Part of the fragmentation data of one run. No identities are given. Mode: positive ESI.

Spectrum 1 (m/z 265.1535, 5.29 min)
mass = [157.1049,164.0830,191.1368,196.0958,206.1130,223.1161,224.1259,233.1348,235.1170,241.1238,242.1327,245.1429,254.1463,263.1530]
intensity = [0.36,0.38,0.35,0.48,0.69,0.67,0.93,0.70,0.42,0.75,0.77,0.70,0.50,1.00]

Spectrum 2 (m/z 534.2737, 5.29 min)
mass = [143.0338,411.2295,429.2333,430.2442,447.2435,448.2499,465.2541,466.2528,483.2653,484.2619,493.2575,511.2584,512.2693,513.2615]
intensity = [0.10,0.21,0.32,0.13,0.37,0.12,0.47,0.09,0.37,0.17,0.09,1.00,0.26,0.13]

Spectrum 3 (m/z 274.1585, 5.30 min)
mass = [113.9637,177.0809,205.0456,208.0935,210.1234,215.1213,217.1552,224.1280,233.1326,260.1452,263.1515,265.1406,272.1614,274.1575]
intensity = [0.28,0.19,0.21,0.17,0.18,0.49,0.17,1.00,0.40,0.35,0.58,0.17,0.50,0.33]

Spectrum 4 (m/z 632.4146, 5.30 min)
mass = [159.1190,355.2629,373.2775,393.2080,410.2629,429.2342,447.2390,448.2487,465.2564,605.3974,605.8997,606.3964,623.4117,632.4133]
intensity = [0.07,0.26,0.12,0.08,0.10,0.18,0.23,0.08,0.08,0.16,0.18,0.09,0.08,1.00]

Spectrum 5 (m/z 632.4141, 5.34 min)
mass = [355.2668,356.2675,373.2774,411.2154,419.7646,429.2326,445.2304,447.2433,448.2444,465.2568,605.3999,605.8977,606.4016,632.4170]
intensity = [0.31,0.10,0.10,0.14,0.07,0.24,0.07,0.39,0.11,0.20,0.17,0.15,0.11,1.00]

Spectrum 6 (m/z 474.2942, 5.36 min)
mass = [270.1542,279.1514,355.2713,373.2740,411.2153,429.2357,431.2772,432.2972,437.2729,439.2768,447.2448,448.2489,465.2568,474.2926]
intensity = [0.15,0.16,0.21,0.15,0.20,0.14,1.00,0.16,0.12,0.11,0.33,0.12,0.16,0.47]

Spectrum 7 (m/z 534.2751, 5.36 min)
mass = [411.2179,412.2398,429.2335,447.2354,448.2498,465.2545,483.2629,484.2628,493.2498,511.2598,512.2628,513.2645,529.2734,531.3710]
intensity = [0.33,0.11,0.41,0.27,0.11,0.88,0.34,0.12,0.10,1.00,0.26,0.11,0.12,0.11]

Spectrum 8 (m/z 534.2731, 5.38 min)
mass = [99.9905,251.1826,294.1716,355.2819,411.2199,429.2268,431.2865,447.2553,448.2436,465.2507,483.2649,511.2581,520.0421,531.3657]
intensity = [0.12,0.14,0.13,0.20,0.18,0.13,0.17,0.31,0.20,1.00,0.25,0.73,0.13,0.19]

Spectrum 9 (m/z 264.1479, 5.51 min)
mass = [131.0051,172.1035,185.1051,207.1189,215.1191,223.1230,224.1254,232.1254,233.1098,233.1335,241.1311,242.1341,245.1420,254.1521]
intensity = [0.26,0.27,0.27,0.27,0.34,0.31,0.61,0.98,0.46,1.00,0.37,0.82,0.36,0.40]

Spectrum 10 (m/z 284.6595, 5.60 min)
mass = [146.9928,154.0456,195.0847,201.1676,205.1064,206.1171,214.1097,232.1267,241.1277,244.1317,247.2478,252.8647,253.1385,262.1406]
intensity = [0.09,0.09,0.16,0.13,0.11,0.10,0.19,0.32,1.00,0.15,0.11,0.10,0.23,0.19]

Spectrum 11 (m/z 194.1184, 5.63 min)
mass = [83.0716,121.0332,134.9734,135.0407,135.1771,136.0490,138.1196,146.9736,152.0329,157.0726,164.9824,194.1199]
intensity = [0.09,0.10,0.07,0.25,0.05,0.10,0.13,0.07,0.08,0.16,0.09,1.00]

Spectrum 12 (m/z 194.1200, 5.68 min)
mass = [82.0631,83.0741,119.0855,135.0443,138.1281,145.9305,154.8422,194.1193]
intensity = [0.14,0.14,0.12,0.36,0.14,0.13,0.06,1.00]

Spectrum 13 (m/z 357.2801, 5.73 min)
mass = [119.0844,129.0994,133.1076,135.1147,147.1195,161.1335,175.1467,187.1520,203.1465,229.1952,261.1826,339.2739,355.2646,357.2837]
intensity = [0.10,0.10,0.10,0.07,0.11,0.25,0.13,0.12,0.08,0.07,0.17,0.16,0.90,1.00]

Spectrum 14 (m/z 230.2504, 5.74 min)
mass = [85.1018,138.9269,143.0099,143.0944,173.1911,177.9980,200.1251,212.2325]
intensity = [0.96,0.92,0.76,0.80,0.96,1.00,0.92,0.96]

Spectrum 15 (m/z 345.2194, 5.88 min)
mass = [123.1141,146.0572,170.0605,172.0411,187.0896,219.0780,237.2303,240.2343,250.9739,284.1995,285.2026,300.2169,327.0630,345.2217]
intensity = [0.08,0.20,0.09,0.08,0.08,0.13,0.11,0.09,0.06,0.10,0.35,0.07,0.09,1.00]

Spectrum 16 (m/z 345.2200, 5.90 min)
mass = [116.0428,140.1401,146.0648,147.0550,184.0759,186.9901,206.0679,219.0754,284.1981,285.1973,309.1774,339.2227,343.1893,345.2188]
intensity = [0.13,0.13,0.16,0.30,0.13,0.15,0.28,0.21,0.23,0.25,0.15,0.14,0.16,1.00]

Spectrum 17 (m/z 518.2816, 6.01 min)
mass = [341.1819,349.1424,395.2262,401.3426,413.2346,414.2405,431.2553,432.2438,447.2463,449.2605,467.2702,477.2522,495.2665,515.3166]
intensity = [0.14,0.15,0.19,0.19,0.35,0.15,0.47,0.14,0.15,0.55,0.48,0.24,1.00,0.17]

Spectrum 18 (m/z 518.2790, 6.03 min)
mass = [395.2254,396.2317,413.2372,414.2424,431.2471,432.2512,449.2600,465.2483,467.2679,468.2761,493.2538,493.2993,495.2662,496.2650]
intensity = [0.17,0.11,0.37,0.19,0.52,0.17,0.46,0.12,0.32,0.11,0.11,0.08,1.00,0.33]

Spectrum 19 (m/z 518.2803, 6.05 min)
mass = [321.1694,395.2251,413.2385,414.2317,431.2465,432.2472,449.2566,450.2639,465.2607,467.2800,468.2785,495.2635,496.2698,515.3712]
intensity = [0.08,0.12,0.34,0.12,0.42,0.11,0.17,0.14,0.09,0.38,0.11,1.00,0.21,0.13]

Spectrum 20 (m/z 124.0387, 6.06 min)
mass = [105.0421,124.0391]
intensity = [0.05,1.00]

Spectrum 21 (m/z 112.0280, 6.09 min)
mass = [79.0168,81.0066,84.0144,88.0061,88.0222,89.0065,93.0182,97.9998,98.0172,99.0188,101.0103,107.0191,109.0218,112.0286]
intensity = [0.30,0.07,0.07,0.09,0.19,0.06,0.35,0.06,0.11,0.16,0.13,0.13,0.11,1.00]

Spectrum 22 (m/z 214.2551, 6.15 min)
mass = [84.9566,95.0853,130.9349,131.0043,131.9323,173.9485,177.1706,194.0052,196.1172,209.9819,214.2564]
intensity = [0.09,0.11,0.10,0.13,0.20,0.04,0.08,0.13,0.17,0.09,1.00]

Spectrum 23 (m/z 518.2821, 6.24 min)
mass = [261.0986,395.2247,396.2330,413.2419,414.2383,431.2418,432.2611,449.2517,467.2701,468.2732,469.2722,477.2553,495.2656,496.2671]
intensity = [0.05,0.26,0.12,0.40,0.07,0.28,0.12,0.18,0.34,0.07,0.05,0.11,1.00,0.11]

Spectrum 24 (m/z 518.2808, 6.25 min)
mass = [211.1423,395.2298,396.2356,413.2393,414.2433,429.2328,431.2508,432.2509,449.2577,467.2676,468.2714,477.2528,495.2639,496.2726]
intensity = [0.07,0.34,0.10,0.39,0.13,0.06,0.41,0.12,0.42,0.31,0.07,0.07,1.00,0.24]

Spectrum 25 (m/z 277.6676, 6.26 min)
mass = [95.0857,131.0044,175.9748,188.1005,195.1036,197.1101,205.1849,215.1212,218.9281,219.1352,225.1358,231.0893,237.1423,266.1631]
intensity = [0.30,0.15,0.18,0.15,0.15,0.17,0.15,0.25,0.21,0.22,1.00,0.21,0.52,0.21]

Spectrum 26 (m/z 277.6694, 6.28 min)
mass = [95.0829,135.1223,184.0947,189.0940,196.9909,206.1193,215.1231,216.1358,224.1244,225.1328,228.1441,233.1312,237.1436,253.8553]
intensity = [0.41,0.74,0.32,0.42,0.50,0.33,0.54,0.44,0.84,1.00,0.34,0.42,0.75,0.33]

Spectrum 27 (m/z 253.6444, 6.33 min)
mass = [80.0593,115.0082,133.8726,136.0619,149.1380,153.0074,179.0848,190.0905,202.1125,202.1640,224.1292,227.0964,233.1285,235.1483]
intensity = [0.29,0.51,0.57,0.46,0.38,0.51,0.38,0.92,0.36,0.30,0.95,0.44,1.00,0.44]

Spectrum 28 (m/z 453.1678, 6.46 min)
mass = [145.0970,155.0920,206.9494,290.1165,309.0100,324.9961,363.0635,382.1974,392.1982,413.2683,414.2158,414.2782,451.2783,453.1706]
intensity = [0.07,0.06,0.07,0.07,0.07,0.07,0.09,0.07,0.08,0.11,0.07,0.07,0.09,1.00]

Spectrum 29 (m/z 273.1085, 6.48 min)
mass = [98.9776,117.0196,120.0888,135.0823,139.0336,140.0339,148.0380,169.0522,178.0569,206.0716,221.0261,236.0892,263.0449,273.1096]
intensity = [0.14,0.22,0.15,0.36,0.24,0.15,0.38,0.26,0.22,1.00,0.19,0.32,0.16,0.61]

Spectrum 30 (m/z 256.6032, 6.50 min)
mass = [89.0585,107.0836,108.0906,135.0802,149.0100,177.0373,201.0771,209.0199,222.0270,225.0202,227.0434,236.0949,245.1434,254.1048]
intensity = [0.14,0.37,0.18,1.00,0.16,0.27,0.16,0.15,0.14,0.15,0.14,0.30,0.14,0.32]

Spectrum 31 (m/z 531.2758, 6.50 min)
mass = [111.0436,119.0851,120.0881,129.0542,133.0645,135.0819,263.1292,307.1184,397.2022,411.1819,415.2117,531.2746]
intensity = [0.03,1.00,0.09,0.03,0.12,0.03,0.15,0.03,0.07,0.02,0.03,0.24]

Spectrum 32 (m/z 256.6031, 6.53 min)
mass = [114.0335,131.0010,135.0802,136.0824,169.0589,179.0156,199.0664,209.0243,225.0266,234.0463,239.1457,247.0133,253.7413,254.1077]
intensity = [0.17,0.16,1.00,0.22,0.36,0.17,0.18,0.17,0.18,0.21,0.19,0.18,0.21,0.47]

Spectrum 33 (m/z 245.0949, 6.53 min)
mass = [107.0840,119.0849,135.0787,141.0414,156.0412,158.9963,169.0540,177.0965,178.0559,203.0209,219.0288,227.0813,236.0894,245.0948]
intensity = [0.22,0.15,0.60,0.15,0.25,0.12,0.65,0.15,0.44,0.23,0.14,0.14,0.95,1.00]

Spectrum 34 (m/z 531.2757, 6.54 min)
mass = [111.0448,114.0650,118.0849,119.0853,120.0888,129.0544,133.0638,135.0800,263.1272,264.1351,397.2006,415.2162,437.1938,531.2764]
intensity = [0.03,0.04,0.02,1.00,0.08,0.04,0.12,0.06,0.09,0.04,0.07,0.04,0.05,0.31]

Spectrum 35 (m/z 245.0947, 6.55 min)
mass = [98.9688,105.0686,119.0834,135.0815,140.9854,169.0543,170.9965,178.0597,206.9930,227.0779,227.2098,232.0772,236.0902,245.0962]
intensity = [0.12,0.13,0.47,0.36,0.13,0.31,0.10,0.54,0.18,0.19,0.14,0.13,1.00,0.95]

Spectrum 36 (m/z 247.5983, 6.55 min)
mass = [98.9731,107.0857,119.0856,135.0821,136.0822,156.0423,169.0518,178.0561,181.0720,209.0453,227.0829,236.0891,236.7907,245.0941]
intensity = [0.12,0.12,0.15,0.99,0.13,0.24,0.59,0.29,0.16,0.08,0.35,1.00,0.08,1.00]

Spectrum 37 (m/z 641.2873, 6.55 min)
mass = [119.0843,166.0372,175.0445,214.0814,233.0749,245.0950,300.1136,367.6504,368.1537,391.1147,434.1844,434.6869,435.1944,437.2043]
intensity = [0.14,0.07,0.09,0.05,0.10,0.06,0.23,0.07,0.05,0.05,1.00,0.58,0.15,0.08]

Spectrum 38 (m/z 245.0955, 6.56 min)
mass = [91.0569,135.0800,141.0421,154.0549,156.0440,161.0089,169.0524,173.0188,178.0588,184.0658,214.0691,227.0822,236.0908,245.0954]
intensity = [0.12,0.57,0.13,0.12,0.13,0.12,0.31,0.24,0.51,0.13,0.16,0.28,0.69,1.00]

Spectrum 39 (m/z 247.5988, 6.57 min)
mass = [124.0858,124.9949,135.0812,136.9886,140.9879,143.0051,156.0447,158.9958,169.0515,185.0132,214.0763,236.0902,242.1204,245.0941]
intensity = [0.17,0.15,0.88,0.24,0.28,0.18,0.24,0.19,0.97,0.24,0.15,1.00,0.15,0.70]

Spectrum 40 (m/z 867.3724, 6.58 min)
mass = [437.1973,453.1672,454.1759,455.1716]
intensity = [0.08,1.00,0.22,0.10]

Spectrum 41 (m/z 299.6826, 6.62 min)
mass = [106.0839,165.0818,172.1251,177.1070,220.2110,225.1681,233.0587,233.1138,238.1397,247.1490,256.1537,259.1335,265.1308,268.1594]
intensity = [0.37,0.34,0.33,0.34,0.37,0.34,0.39,0.37,0.85,1.00,0.35,0.35,0.48,0.91]

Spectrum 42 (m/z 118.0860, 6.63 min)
mass = [94.0034,118.0861]
intensity = [0.05,1.00]

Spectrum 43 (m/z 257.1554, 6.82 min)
mass = [93.0669,170.0788,184.0942,198.1163,207.1227,216.1304,224.1235,225.1341,226.1355,233.1296,234.1394,237.1452,243.1458,246.1476]
intensity = [0.15,0.22,0.15,0.18,0.36,0.26,0.18,1.00,0.16,0.17,0.98,0.41,0.26,0.91]

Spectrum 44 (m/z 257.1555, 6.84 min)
mass = [93.0700,109.1005,161.1363,170.0782,171.0881,178.0968,184.0946,207.1245,216.1296,225.1351,233.1353,234.1395,237.1446,246.1492]
intensity = [0.16,0.13,0.12,0.13,0.12,0.15,0.12,0.18,0.26,1.00,0.13,0.72,0.12,0.66]

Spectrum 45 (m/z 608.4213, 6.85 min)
mass = [161.1332,195.1400,275.2021,357.2798,358.2865,395.2257,413.2380,431.2485,447.2447,449.2580,467.2657,599.4163,599.9180,608.4210]
intensity = [0.06,0.06,0.05,0.68,0.13,0.08,0.23,0.19,0.07,0.25,0.06,0.06,0.06,1.00]

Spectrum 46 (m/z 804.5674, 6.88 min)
mass = [329.2469,357.2808,408.3214,410.3275,411.2164,413.2660,414.2706,415.2839,416.2866,417.2848,431.2443,433.2918,608.4159,608.9182]
intensity = [0.12,0.25,0.04,0.05,0.10,0.51,0.12,1.00,0.26,0.05,0.04,0.12,0.16,0.12]

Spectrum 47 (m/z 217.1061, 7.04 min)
mass = [107.0597,109.1033,133.9300,136.9270,142.0215,142.0880,185.0346,190.0581,192.7956,193.1318,194.9550,194.9842,197.1242,217.1061]
intensity = [0.09,0.14,0.08,0.11,0.17,0.12,0.11,0.11,0.14,0.09,0.08,0.08,0.14,1.00]

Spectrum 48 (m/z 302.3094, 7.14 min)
mass = [80.9460,81.0716,108.0538,214.1213,246.0598,254.2832,266.2856,267.2965,282.2747,284.2977,285.1108,285.3018,297.9292,302.3076]
intensity = [0.13,0.13,0.10,0.10,0.10,0.11,0.35,0.13,0.12,0.37,0.09,0.09,0.10,1.00]

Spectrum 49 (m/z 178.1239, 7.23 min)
mass = [92.0570,97.9902,112.9912,119.0505,130.9974,135.0915,135.9261,137.0175,143.0209,149.0133,158.0115,165.9933,167.0205]
intensity = [0.41,0.32,0.53,0.39,0.37,0.46,0.24,0.66,0.61,1.00,0.27,0.47,0.44]

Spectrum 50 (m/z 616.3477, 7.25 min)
mass = [128.9761,148.0075,153.0978,207.0017,224.1335,286.0649,287.0723,448.8634,449.7049,495.2252,522.2347,586.8320,599.3524,616.3555]
intensity = [0.15,0.14,0.16,0.27,0.12,1.00,0.22,0.15,0.14,0.15,0.12,0.12,0.13,0.56]

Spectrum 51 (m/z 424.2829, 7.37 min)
mass = [81.0656,138.9273,155.0099,229.0274,252.2761,257.9814,270.2772,290.1473,339.2275,341.2711,361.3200,364.8695,379.1003,424.2877]
intensity = [0.07,0.10,0.11,0.07,0.34,0.08,0.10,0.07,0.07,0.10,0.09,0.11,0.09,1.00]

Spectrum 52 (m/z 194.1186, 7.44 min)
mass = [133.0836,135.0461,136.0408,150.0182,150.9348,152.1166,152.9650,153.0311,155.9753,179.0943,181.1458,182.1341,187.9949,194.1202]
intensity = [0.06,0.33,0.07,0.04,0.05,0.05,0.07,0.07,0.06,0.04,0.03,0.04,0.04,1.00]

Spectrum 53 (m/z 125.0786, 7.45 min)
mass = [80.0483,81.0341,84.9600,99.0444,117.0257,125.0760]
intensity = [0.22,0.18,0.89,0.24,0.32,1.00]

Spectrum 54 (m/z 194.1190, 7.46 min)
mass = [119.0492,134.9946,135.0456,153.9778,155.9994,157.0995,181.9836,191.0110,194.1200]
intensity = [0.07,0.08,0.09,0.10,0.08,0.08,0.08,0.09,1.00]

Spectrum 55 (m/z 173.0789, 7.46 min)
mass = [103.0076,131.0025,131.9320,132.0065,133.9285,149.9393,150.0135,151.9755,167.9913,173.0775]
intensity = [0.08,0.09,0.16,0.12,0.15,0.20,0.17,0.08,0.14,1.00]

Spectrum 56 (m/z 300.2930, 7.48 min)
mass = [95.0858,113.0966,124.1216,151.1146,183.1418,184.9501,242.8922,243.0187,246.1513,251.0545,271.2898,274.7737,282.2729,300.2941]
intensity = [0.16,0.14,0.15,0.13,0.15,0.13,0.14,0.14,0.14,0.17,0.22,0.17,0.19,1.00]

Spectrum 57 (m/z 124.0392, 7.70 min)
mass = [80.0478,124.0396]
intensity = [0.03,1.00]

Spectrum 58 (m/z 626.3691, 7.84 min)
mass = [142.0342,191.0349,271.0553,286.0696,292.3083,310.3082,379.4561,395.6624,503.2058,532.1307,534.3194,580.2860,623.0493,626.3722]
intensity = [0.19,0.17,0.22,1.00,0.55,0.18,0.15,0.17,0.18,0.19,0.41,0.17,0.18,0.68]

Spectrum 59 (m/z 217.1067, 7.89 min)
mass = [83.0455,140.0022,149.0197,164.8213,172.0278,176.9706,182.9946,184.9446,188.9973,192.9664,197.2499,217.1028]
intensity = [0.08,0.09,0.12,0.13,0.06,0.12,0.06,0.09,0.11,0.07,0.13,1.00]

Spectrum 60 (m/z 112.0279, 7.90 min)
mass = [79.0003,88.0050,88.0198,89.0014,93.0228,97.0102,97.0261,97.9998,98.0197,99.0187,100.0162,112.0276]
intensity = [0.36,0.64,0.31,0.30,0.28,0.95,0.34,0.30,0.25,0.53,0.60,1.00]

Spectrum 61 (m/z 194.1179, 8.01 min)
mass = [97.9909,126.0298,130.9407,131.0013,134.9574,135.0444,135.0910,136.0855,149.0110,151.0682,151.9498,177.0615,185.0295,194.1208]
intensity = [0.13,0.14,0.08,0.12,0.05,0.24,0.12,0.08,0.07,0.08,0.08,0.08,0.09,1.00]

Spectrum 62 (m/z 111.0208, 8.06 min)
mass = [75.0090,77.9965,83.9952,87.0031,88.0036,88.9428,90.0076,96.0073,97.0086,98.0163,99.0161,100.0151,108.0191,109.0192]
intensity = [0.16,0.41,0.17,1.00,0.19,0.12,0.18,0.33,0.29,0.17,0.17,0.16,0.14,0.12]

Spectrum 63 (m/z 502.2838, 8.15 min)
mass = [125.0329,397.2409,398.2431,415.2568,416.2538,433.2646,434.2711,451.2693,452.2790,461.2696,479.2643,480.2623,499.3378,499.3947]
intensity = [0.25,0.56,0.08,0.68,0.23,1.00,0.11,1.00,0.22,0.16,0.30,0.09,0.10,0.16]

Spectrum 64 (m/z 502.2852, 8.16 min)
mass = [317.1658,397.2433,398.2530,415.2550,416.2620,417.2378,433.2627,434.2655,451.2732,452.2761,453.2761,479.2727,480.2690,499.3416]
intensity = [0.05,0.37,0.05,0.16,0.13,0.05,0.55,0.13,1.00,0.15,0.05,0.39,0.05,0.09]

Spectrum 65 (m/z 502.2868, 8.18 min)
mass = [125.0323,126.0262,397.2449,398.2402,415.2570,416.2644,433.2666,451.2726,452.2702,479.2664,480.2772,499.3349,500.2723,500.3648]
intensity = [0.14,0.07,0.19,0.13,0.51,0.13,0.50,1.00,0.13,0.60,0.17,0.07,0.07,0.08]

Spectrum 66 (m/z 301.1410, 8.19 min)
mass = [83.0823,97.0235,112.0271,121.0357,156.0639,161.0690,223.1092,230.0519,260.1106,261.1222,263.1984,272.1689,277.1622,301.1393]
intensity = [0.12,0.15,0.28,0.14,0.20,0.15,0.12,0.13,0.12,0.12,0.12,0.21,0.26,1.00]

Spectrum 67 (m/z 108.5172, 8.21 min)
mass = [87.0029,93.0196,98.9443,100.9429,105.0244]
intensity = [1.00,0.31,0.19,0.15,0.27]

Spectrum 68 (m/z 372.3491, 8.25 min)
mass = [99.9883,134.1053,184.0742,305.3672,310.3140,311.3201,320.0948,326.1246,328.3184,329.3253,354.3551,355.2904,362.7203,372.3527]
intensity = [0.17,0.12,0.13,0.17,0.47,0.28,0.15,0.12,0.51,0.19,0.13,0.20,0.20,1.00]

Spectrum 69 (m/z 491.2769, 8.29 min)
mass = [120.1567,247.0471,250.9930,251.0309,266.9807,339.2881,350.9513,360.4436,374.0030,382.3129,453.0219,472.3446,488.8073,491.2742]
intensity = [0.11,0.12,0.16,0.33,0.17,0.17,0.13,0.13,0.13,0.12,0.12,0.13,0.12,1.00]

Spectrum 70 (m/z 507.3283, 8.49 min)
mass = [140.9989,142.0310,147.0511,244.1373,358.2508,367.3307,385.3480,439.3413,443.2726,461.2617,487.2843,505.3155,505.3686,507.3285]
intensity = [0.07,0.08,0.06,0.07,0.06,0.08,0.06,0.07,0.12,0.08,0.08,0.09,0.08,1.00]

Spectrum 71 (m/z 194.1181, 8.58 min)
mass = [93.0685,108.9605,130.9976,133.9341,134.9793,135.0444,147.9717,149.0120,150.9356,194.1213]
intensity = [0.03,0.06,0.14,0.09,0.04,0.22,0.07,0.06,0.06,1.00]

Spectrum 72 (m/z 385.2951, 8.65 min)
mass = [123.1164,128.0289,135.1145,139.1150,140.9859,197.1753,215.1835,216.1687,243.2136,265.0253,290.2299,321.2068,357.2332,385.2964]
intensity = [0.09,0.09,0.12,0.07,0.11,0.09,0.16,0.12,0.11,0.11,0.09,0.09,0.10,1.00]

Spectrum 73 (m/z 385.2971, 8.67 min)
mass = [82.0713,107.0844,145.1053,152.8872,159.1220,163.1122,173.9893,209.1656,221.0417,223.1740,235.9725,241.2717,304.2617,385.2934]
intensity = [0.10,0.12,0.09,0.08,0.14,0.10,0.10,0.11,0.08,0.09,0.09,0.09,0.08,1.00]

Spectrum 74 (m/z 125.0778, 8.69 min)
mass = [83.0563,84.9571,102.9665,116.9691]
intensity = [0.53,1.00,0.47,0.39]

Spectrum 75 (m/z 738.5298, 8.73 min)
mass = [126.0218,143.0877,184.0789,337.2528,422.8965,480.2782,481.2819,498.2940,499.2920,500.2976,539.3528,629.2187,644.8615,711.9172]
intensity = [0.78,0.27,0.29,0.33,0.15,1.00,0.41,0.50,0.21,0.17,0.20,0.16,0.16,0.16]

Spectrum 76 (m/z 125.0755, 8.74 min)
mass = [78.0315,83.0590,84.9590,102.9681,118.9638]
intensity = [0.75,0.31,1.00,0.42,0.40]

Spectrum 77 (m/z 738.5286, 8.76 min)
mass = [126.0216,171.1163,260.9896,309.2513,337.2519,355.2672,462.2738,463.2786,480.2715,481.2790,482.2726,498.2425,498.2854,594.8260]
intensity = [0.61,0.16,0.17,0.16,0.29,0.31,0.35,0.29,1.00,0.32,0.18,0.15,0.38,0.14]

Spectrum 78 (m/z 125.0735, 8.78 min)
mass = [84.9611,116.9697]
intensity = [0.84,1.00]

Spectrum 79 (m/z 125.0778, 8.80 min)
mass = [74.9746,78.0300,81.0334,84.9600,102.9694,115.9631,117.0263]
intensity = [0.33,0.36,0.29,1.00,0.39,0.25,0.26]

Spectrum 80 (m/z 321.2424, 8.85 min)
mass = [97.1030,102.0753,125.9891,142.0956,151.1015,157.0164,206.9751,208.1476,277.1372,291.8431,293.0670,305.2466,319.2323,321.2442]
intensity = [0.15,0.12,0.12,0.14,0.15,0.15,0.15,0.20,0.13,0.12,0.12,0.20,0.16,1.00]

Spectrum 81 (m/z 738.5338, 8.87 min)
mass = [126.0225,173.1377,185.1343,319.2414,355.2618,417.2491,462.2663,463.2610,480.2823,482.2595,498.2878,499.2981,564.1503,583.3574]
intensity = [0.33,0.13,0.12,0.23,0.15,0.15,0.21,0.11,1.00,0.19,0.38,0.13,0.12,0.11]

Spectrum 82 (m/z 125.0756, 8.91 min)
mass = [78.0310,84.9613,96.0450,102.9705,125.0774]
intensity = [0.28,1.00,0.26,0.29,0.67]

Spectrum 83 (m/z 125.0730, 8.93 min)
mass = [79.0206,84.9567,115.9661,120.9783]
intensity = [0.31,1.00,0.45,0.27]

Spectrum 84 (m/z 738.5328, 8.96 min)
mass = [126.0229,145.1019,241.1618,254.1236,337.2508,355.2649,356.2687,462.2606,480.2785,481.1884,481.2818,498.2212,498.2875,509.2967]
intensity = [0.37,0.11,0.11,0.12,0.20,0.23,0.20,0.23,1.00,0.11,0.19,0.13,0.53,0.10]

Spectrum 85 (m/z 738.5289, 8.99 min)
mass = [126.0229,129.1090,184.0723,219.1794,337.2564,355.2681,462.2691,463.2767,480.2774,481.2775,482.2823,498.2931,499.2939,677.2936]
intensity = [0.30,0.08,0.08,0.07,0.09,0.13,0.28,0.13,1.00,0.10,0.10,0.37,0.09,0.08]

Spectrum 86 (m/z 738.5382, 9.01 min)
mass = [126.0231,173.1323,337.2499,339.2209,355.2684,462.2640,463.2752,464.2883,480.2771,481.2848,482.2790,498.2866,499.2983,736.4741]
intensity = [0.27,0.07,0.28,0.07,0.14,0.16,0.11,0.08,1.00,0.23,0.13,0.30,0.11,0.08]

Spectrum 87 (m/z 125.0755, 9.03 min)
mass = [78.0282,84.9560,96.0698,108.0414,113.0007,115.9637,116.9733]
intensity = [0.28,1.00,0.27,0.16,0.34,0.27,0.23]

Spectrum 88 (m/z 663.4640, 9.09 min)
mass = [125.0358,132.0705,147.1011,164.0101,312.1499,319.1966,337.2120,442.2054,443.2320,473.8336,523.4814,580.7596,660.4277,663.4651]
intensity = [0.04,0.04,0.04,0.05,0.05,0.04,0.04,0.04,0.04,0.04,0.05,0.06,0.04,1.00]

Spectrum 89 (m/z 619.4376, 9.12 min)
mass = [235.0621,249.8996,263.9498,312.9651,337.1968,385.1213,408.7236,417.3404,439.3586,524.1080,595.2369,616.4312,616.4928,619.4370]
intensity = [0.03,0.04,0.03,0.03,0.04,0.03,0.03,0.03,0.04,0.03,0.03,0.03,0.03,1.00]

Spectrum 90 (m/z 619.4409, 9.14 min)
mass = [95.0488,168.1035,185.1185,204.0549,223.1718,271.2463,307.2689,352.9494,531.2948,549.1906,552.1093,581.4255,617.4650,619.4409]
intensity = [0.05,0.04,0.04,0.04,0.04,0.05,0.05,0.04,0.04,0.05,0.04,0.05,0.09,1.00]

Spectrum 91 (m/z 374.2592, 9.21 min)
mass = [149.0157,151.0204,159.1138,195.1248,206.1083,226.8952,232.9937,263.2468,319.1939,329.1876,337.2113,372.1369,372.2696,374.2616]
intensity = [0.15,0.08,0.11,0.14,0.08,0.08,0.08,0.13,0.09,0.09,0.10,0.08,0.08,1.00]

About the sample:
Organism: Mus musculus
Instrument: maXis
Study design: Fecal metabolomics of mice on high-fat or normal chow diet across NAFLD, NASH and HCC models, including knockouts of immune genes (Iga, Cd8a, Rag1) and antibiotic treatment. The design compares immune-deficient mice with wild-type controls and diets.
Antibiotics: none
Material: feces
Treatment: high-fat diet
Strain: C57Bl/6
Health: obese no IgA
Genotype: Iga knockout
Extract: ethanol-water (9:1)
Method: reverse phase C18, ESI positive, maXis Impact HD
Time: 11 months
Project: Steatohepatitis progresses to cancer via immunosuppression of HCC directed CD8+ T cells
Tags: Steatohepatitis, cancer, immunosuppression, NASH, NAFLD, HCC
